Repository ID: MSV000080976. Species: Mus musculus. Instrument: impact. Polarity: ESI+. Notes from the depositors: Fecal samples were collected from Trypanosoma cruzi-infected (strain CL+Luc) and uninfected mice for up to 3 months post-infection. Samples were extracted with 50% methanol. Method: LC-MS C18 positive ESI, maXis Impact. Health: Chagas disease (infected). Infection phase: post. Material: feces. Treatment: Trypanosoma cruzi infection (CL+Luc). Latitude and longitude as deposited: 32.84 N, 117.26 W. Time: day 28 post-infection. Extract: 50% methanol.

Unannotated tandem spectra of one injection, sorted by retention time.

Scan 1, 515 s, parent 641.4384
{"Mz": [99.0851, 115.0802, 117.0946, 157.1078, 175.1371, 186.1275, 233.1766, 313.1986, 331.2135, 371.2428, 389.2530, 429.2865, 447.2952, 448.3006, 505.3376, 506.3360, 563.3823, 580.7251, 621.0706, 621.4174, 622.4260, 641.4378],
 "i": [14, 13, 51, 18, 31, 15, 13, 21, 29, 13, 50, 11, 53, 12, 44, 12, 34, 12, 13, 31, 12, 1000]}

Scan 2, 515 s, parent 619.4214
{"Mz": [87.0502, 108.0919, 117.0950, 133.0902, 157.1260, 175.1364, 233.1804, 313.2024, 331.2133, 371.2435, 389.2512, 447.2921, 448.3009, 455.2791, 481.2635, 505.3405, 506.3417, 539.3091, 563.3737, 597.3547, 616.0624, 616.3998],
 "i": [217, 214, 1000, 249, 326, 564, 312, 346, 276, 206, 700, 497, 237, 213, 296, 345, 240, 271, 367, 232, 214, 213]}

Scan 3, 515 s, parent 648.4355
{"Mz": [115.0792, 117.0952, 131.0747, 175.1370, 331.2154, 389.2567, 447.2952, 505.3396, 590.7328, 591.0651, 612.4191, 612.9182, 613.4169, 613.9260, 621.4200, 644.7415, 645.0808, 645.4136, 645.7507, 646.0797, 646.4816, 648.4286],
 "i": [44, 138, 41, 95, 46, 95, 60, 83, 51, 51, 357, 260, 111, 41, 76, 41, 116, 87, 55, 64, 49, 1000]}

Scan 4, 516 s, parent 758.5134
{"Mz": [99.0846, 115.0784, 117.0950, 157.1071, 157.1267, 175.1380, 177.1180, 186.1288, 233.1778, 331.2126, 371.2414, 389.2541, 447.2955, 449.2765, 505.3383, 565.3570, 623.4022, 681.4451, 739.4867, 754.9821, 755.4826, 758.5117],
 "i": [32, 38, 104, 37, 36, 71, 30, 47, 39, 31, 26, 54, 48, 28, 37, 25, 38, 31, 39, 28, 26, 1000]}

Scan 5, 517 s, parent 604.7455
{"Mz": [87.0489, 89.0641, 115.0783, 117.0940, 133.0890, 175.1368, 177.1177, 233.1780, 255.1587, 313.2018, 331.2106, 371.2431, 389.2561, 433.2772, 437.2374, 447.2961, 448.2951, 505.3368, 506.3399, 520.3206, 553.3179, 563.3750],
 "i": [392, 314, 289, 1000, 487, 538, 314, 322, 319, 317, 598, 281, 708, 324, 407, 744, 291, 472, 379, 369, 422, 439]}

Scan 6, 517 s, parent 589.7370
{"Mz": [89.0635, 117.0947, 133.0883, 175.1366, 233.1800, 313.2024, 331.2094, 371.2461, 389.2525, 390.2565, 393.2160, 407.1909, 447.2937, 449.2838, 469.2936, 498.3130, 505.3390, 509.3064, 563.3719, 586.7085, 587.0518, 587.3853],
 "i": [238, 1000, 464, 428, 351, 617, 446, 366, 536, 246, 312, 228, 644, 222, 312, 228, 481, 253, 379, 416, 369, 270]}

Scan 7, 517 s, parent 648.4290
{"Mz": [99.0863, 115.0787, 117.0951, 133.0901, 175.1350, 233.1765, 331.2131, 389.2520, 447.2908, 505.3354, 519.3214, 612.4188, 612.9200, 613.4193, 644.7397, 645.0829, 645.4177, 645.4749, 645.7461, 646.0820, 646.4691, 648.4278],
 "i": [57, 45, 118, 72, 94, 64, 45, 114, 55, 63, 45, 356, 276, 96, 57, 273, 211, 70, 98, 36, 38, 1000]}

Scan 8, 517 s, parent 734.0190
{"Mz": [87.0484, 99.0856, 115.0803, 117.0955, 131.0749, 133.0896, 157.1105, 157.1268, 175.1360, 186.1274, 233.1782, 306.2837, 313.2011, 389.2552, 405.2479, 447.2941, 505.3351, 521.3350, 579.3672, 637.4166, 695.4566, 732.4658],
 "i": [251, 301, 332, 1000, 246, 275, 322, 331, 637, 370, 388, 207, 295, 421, 232, 607, 207, 274, 251, 216, 477, 915]}

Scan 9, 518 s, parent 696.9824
{"Mz": [115.0790, 117.0592, 117.0955, 157.1078, 157.1254, 175.1368, 186.1283, 233.1785, 331.2133, 389.2156, 389.2537, 447.2603, 447.2932, 505.3040, 505.3312, 563.3448, 621.3893, 670.4552, 670.9595, 679.4246, 693.4695, 693.9694],
 "i": [281, 438, 1000, 286, 300, 816, 339, 413, 249, 339, 375, 454, 369, 388, 435, 367, 393, 419, 350, 300, 530, 233]}

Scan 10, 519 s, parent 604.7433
{"Mz": [89.0643, 117.0951, 133.0882, 175.1360, 177.1146, 233.1787, 313.2013, 331.2099, 389.2554, 404.2432, 429.2836, 433.2686, 437.2393, 447.2974, 462.2801, 491.3037, 495.2780, 505.3371, 553.3196, 563.3737, 601.3934, 601.7310],
 "i": [417, 1000, 376, 759, 256, 368, 494, 400, 883, 287, 325, 236, 558, 807, 295, 283, 239, 743, 286, 600, 326, 249]}

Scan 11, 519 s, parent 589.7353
{"Mz": [81.0383, 115.0793, 117.0942, 133.0891, 157.1270, 166.0921, 175.1380, 233.1775, 313.2026, 331.2127, 371.2372, 382.2229, 389.2539, 393.2104, 440.2645, 447.2940, 505.3319, 506.3464, 509.2914, 563.3743, 567.3364, 587.0497],
 "i": [199, 214, 1000, 320, 194, 217, 638, 363, 492, 389, 265, 182, 875, 572, 211, 958, 593, 213, 216, 350, 427, 238]}

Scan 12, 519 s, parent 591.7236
{"Mz": [89.0637, 99.0838, 117.0945, 133.0901, 175.1369, 233.1776, 313.2020, 331.2079, 389.2542, 390.2568, 393.2097, 411.2504, 429.2785, 447.2930, 451.2512, 498.3094, 505.3351, 509.2968, 527.3325, 563.3735, 567.3336, 591.7218],
 "i": [27, 48, 105, 41, 70, 34, 48, 51, 102, 25, 64, 35, 25, 100, 28, 33, 78, 31, 37, 50, 31, 1000]}

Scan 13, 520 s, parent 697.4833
{"Mz": [87.0488, 115.0786, 117.0589, 117.0946, 157.1086, 157.1254, 175.1367, 186.1264, 233.1781, 371.2404, 389.2165, 389.2514, 447.2600, 447.2916, 505.3008, 505.3343, 563.3455, 621.3846, 670.4607, 670.9619, 679.4320, 693.9711],
 "i": [358, 452, 530, 1000, 479, 398, 950, 310, 500, 327, 845, 852, 580, 737, 545, 584, 746, 752, 665, 534, 533, 472]}

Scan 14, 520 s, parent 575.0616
{"Mz": [99.0831, 115.0794, 117.0949, 133.0880, 175.1358, 177.1165, 233.1785, 313.2026, 331.2083, 349.1852, 371.2435, 389.2503, 407.2260, 418.2542, 447.2915, 448.3013, 476.3018, 505.3328, 523.3107, 563.3752, 564.3812, 572.3783],
 "i": [442, 259, 868, 339, 581, 377, 282, 395, 381, 507, 386, 698, 321, 321, 1000, 239, 304, 660, 246, 532, 234, 265]}

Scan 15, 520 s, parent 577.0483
{"Mz": [117.0954, 133.0913, 175.1369, 313.2006, 331.2113, 349.1884, 360.2104, 371.2406, 389.2513, 407.2258, 418.2585, 429.2863, 447.2910, 448.3027, 465.2686, 476.2982, 505.3330, 506.3323, 523.3105, 563.3734, 574.3569, 577.0461],
 "i": [98, 41, 80, 58, 85, 64, 32, 46, 141, 37, 40, 47, 153, 30, 43, 71, 94, 36, 35, 63, 29, 1000]}

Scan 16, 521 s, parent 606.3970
{"Mz": [89.0634, 99.0870, 117.0948, 133.0907, 175.1380, 233.1810, 313.1998, 331.2088, 389.2506, 433.2697, 445.2827, 447.2977, 495.2810, 505.3306, 545.3679, 549.3386, 553.3215, 563.3771, 603.3994, 604.3612, 604.4151, 606.3973],
 "i": [51, 45, 124, 58, 81, 57, 52, 51, 154, 51, 50, 106, 40, 135, 40, 75, 71, 43, 107, 40, 48, 1000]}

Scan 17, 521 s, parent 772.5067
{"Mz": [99.0852, 103.0438, 115.0787, 117.0947, 157.1077, 157.1244, 175.1361, 186.1273, 233.1778, 331.2103, 389.2530, 419.2297, 447.2949, 477.2683, 505.3378, 535.3083, 563.3773, 593.3519, 651.3907, 709.4357, 767.4788, 772.5070],
 "i": [30, 21, 23, 81, 29, 25, 49, 26, 18, 19, 38, 19, 34, 27, 24, 28, 20, 29, 21, 34, 28, 1000]}

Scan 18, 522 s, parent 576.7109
{"Mz": [99.0840, 115.0790, 117.0953, 133.0893, 157.1068, 175.1371, 233.1791, 313.2017, 331.2115, 349.1864, 371.2453, 389.2539, 407.2289, 418.2557, 447.2947, 465.2685, 505.3306, 523.3033, 534.3463, 563.3746, 574.0168, 576.7117],
 "i": [60, 38, 115, 62, 30, 50, 33, 54, 49, 72, 37, 98, 36, 29, 121, 30, 95, 34, 36, 72, 28, 1000]}

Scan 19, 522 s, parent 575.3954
{"Mz": [87.0494, 89.0647, 117.0947, 133.0902, 175.1345, 177.1147, 233.1794, 313.2022, 331.2086, 349.1842, 371.2401, 389.2502, 407.2229, 447.2937, 465.2752, 476.2942, 505.3271, 523.3098, 524.3159, 563.3812, 572.3575, 573.4110],
 "i": [206, 198, 1000, 455, 372, 226, 410, 459, 377, 453, 198, 991, 242, 850, 248, 248, 725, 246, 230, 521, 219, 252]}

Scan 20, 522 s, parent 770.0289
{"Mz": [99.0837, 103.0428, 115.0794, 117.0946, 157.1090, 157.1250, 175.1370, 186.1272, 233.1763, 313.2018, 389.2533, 419.2274, 447.2946, 477.2694, 505.3337, 535.3076, 563.3748, 593.3545, 651.3899, 709.4307, 766.5069, 767.4786],
 "i": [290, 305, 337, 1000, 302, 475, 761, 337, 527, 236, 526, 472, 578, 416, 482, 276, 279, 392, 390, 385, 284, 509]}

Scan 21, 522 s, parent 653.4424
{"Mz": [89.0640, 99.0833, 115.0790, 117.0944, 133.0900, 144.0797, 157.1266, 175.1371, 177.1162, 233.1780, 389.2531, 391.2295, 447.2911, 477.2987, 505.3351, 567.3329, 595.7339, 596.0689, 621.4203, 650.0840, 650.4131, 650.7543],
 "i": [351, 266, 370, 1000, 808, 258, 296, 551, 511, 247, 363, 233, 452, 236, 362, 281, 527, 312, 273, 384, 378, 271]}

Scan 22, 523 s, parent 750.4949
{"Mz": [103.0428, 117.0948, 157.1075, 157.1253, 175.1361, 186.1279, 233.1768, 313.2018, 375.2008, 389.2527, 433.2399, 447.2935, 491.2848, 505.3343, 607.3647, 665.4087, 723.4482, 747.4858, 747.8196, 748.1567, 748.4903, 750.4940],
 "i": [27, 52, 24, 25, 40, 22, 30, 20, 23, 37, 29, 42, 31, 32, 21, 30, 27, 88, 86, 73, 31, 1000]}

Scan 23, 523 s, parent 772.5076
{"Mz": [99.0840, 103.0418, 117.0945, 157.1080, 157.1265, 175.1355, 186.1277, 233.1767, 313.1993, 361.1851, 389.2545, 419.2262, 447.2946, 477.2728, 505.3323, 535.3089, 593.3495, 651.3933, 709.4360, 767.4747, 768.4767, 772.5067],
 "i": [28, 23, 74, 26, 28, 42, 29, 41, 20, 22, 32, 35, 32, 29, 24, 22, 26, 30, 37, 27, 19, 1000]}

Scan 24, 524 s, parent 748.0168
{"Mz": [99.0844, 103.0433, 115.0797, 117.0948, 157.1249, 175.1365, 186.1273, 233.1773, 331.2108, 389.2535, 433.2419, 447.2929, 491.2849, 549.3287, 607.3690, 665.4115, 723.4540, 744.4893, 744.8426, 745.1822, 745.5153, 745.8533],
 "i": [390, 508, 352, 1000, 475, 881, 376, 438, 335, 485, 363, 441, 365, 376, 425, 381, 357, 364, 721, 758, 637, 364]}

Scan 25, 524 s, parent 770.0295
{"Mz": [87.0472, 99.0848, 108.0898, 115.0796, 117.0947, 157.1247, 175.1352, 186.1285, 233.1770, 389.2536, 419.2245, 447.2965, 477.2687, 505.3382, 535.3065, 593.3489, 651.3951, 709.4326, 766.0189, 766.5202, 767.0123, 767.4880],
 "i": [226, 324, 220, 259, 977, 483, 806, 349, 510, 408, 386, 360, 332, 264, 289, 287, 387, 277, 313, 1000, 437, 443]}

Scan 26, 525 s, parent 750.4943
{"Mz": [117.0954, 157.1089, 157.1253, 175.1368, 186.1285, 233.1789, 313.2035, 375.2011, 389.2537, 433.2438, 447.2959, 491.2854, 505.3368, 549.3270, 607.3695, 665.4092, 723.4482, 747.4860, 747.8193, 748.1548, 748.4882, 750.4943],
 "i": [50, 22, 20, 41, 26, 38, 21, 22, 42, 30, 30, 21, 21, 32, 27, 32, 27, 76, 81, 61, 36, 1000]}

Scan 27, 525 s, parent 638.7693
{"Mz": [89.0640, 99.0849, 115.0780, 117.0944, 133.0899, 157.1080, 157.1263, 175.1363, 177.1152, 233.1777, 313.2045, 331.2110, 389.2516, 390.2579, 447.2920, 448.2943, 505.3324, 539.3033, 563.3777, 597.3481, 621.4156, 635.7501],
 "i": [428, 587, 294, 1000, 617, 394, 283, 701, 357, 325, 271, 384, 708, 331, 742, 270, 765, 317, 488, 400, 319, 325]}

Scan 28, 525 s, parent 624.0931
{"Mz": [81.0353, 89.0641, 99.0841, 115.0780, 117.0949, 133.0889, 157.1256, 175.1360, 177.1156, 313.2019, 331.2100, 389.2523, 433.2809, 447.2976, 477.3054, 491.3144, 505.3351, 563.3752, 620.7363, 621.0696, 621.4116, 622.0259],
 "i": [348, 481, 387, 345, 961, 1000, 382, 883, 660, 345, 399, 727, 363, 891, 340, 385, 573, 346, 678, 862, 654, 778]}

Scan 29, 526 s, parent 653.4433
{"Mz": [87.0476, 99.0850, 115.0783, 117.0953, 133.0886, 157.1255, 175.1370, 233.1786, 313.2020, 389.2532, 447.2972, 505.3352, 525.2835, 535.3329, 563.3765, 583.3287, 595.3931, 641.3705, 650.0823, 650.4272, 650.7562, 651.4156],
 "i": [473, 377, 623, 1000, 715, 364, 812, 529, 271, 681, 973, 562, 292, 336, 604, 311, 280, 635, 465, 289, 375, 443]}

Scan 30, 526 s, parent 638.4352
{"Mz": [87.0476, 89.0640, 99.0853, 115.0780, 117.0949, 133.0899, 166.0969, 175.1382, 177.1163, 233.1786, 313.2019, 331.2125, 389.2521, 447.2938, 448.2998, 481.2707, 484.3008, 505.3383, 563.3803, 597.3514, 621.4193, 635.4161],
 "i": [287, 318, 270, 261, 1000, 511, 289, 584, 286, 256, 499, 250, 727, 704, 269, 288, 265, 712, 548, 309, 488, 392]}
